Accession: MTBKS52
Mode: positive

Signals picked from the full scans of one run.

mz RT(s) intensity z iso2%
520.490 876 1.1e1 - -
927.260 876 7.1e0 - -
467.278 876 4.8e1 - -
243.889 876 4.7e1 - -
145.962 877 1.9e1 - -
967.569 877 1.8e1 - -
686.120 877 1.1e1 - -
782.222 877 1.1e1 - -
291.613 878 1.7e1 - -
536.510 878 1.5e1 - -
739.232 878 1.4e1 - -
285.918 878 8.1e0 - -
566.574 878 8.1e0 - -
483.283 878 3.4e1 - -
578.196 878 2.7e1 - -
584.485 878 1.7e1 - -
636.291 879 2.9e1 - -
724.384 879 2.7e1 - -
314.278 879 2.6e1 - -
512.243 879 1.6e1 - -
1023.484 879 9.1e0 - -
270.604 879 2.3e1 - -
312.269 879 2.1e1 - -
536.187 879 2.0e1 - -
682.370 880 3.3e1 - -
669.334 880 1.7e1 - -
520.490 880 1.7e1 - -
101.508 880 1.2e1 - -
114.015 880 9.1e0 - -
485.285 880 2.9e1 - -
367.631 880 2.8e1 2 -
101.072 880 2.6e1 - -
967.554 880 1.9e1 - -
683.359 880 1.7e1 - -
578.556 880 1.4e1 - -
554.579 880 7.3e0 - -
149.022 880 6.1e0 - -
284.920 881 2.4e1 - -
580.213 881 1.2e1 - -
300.982 881 8.9e0 - -
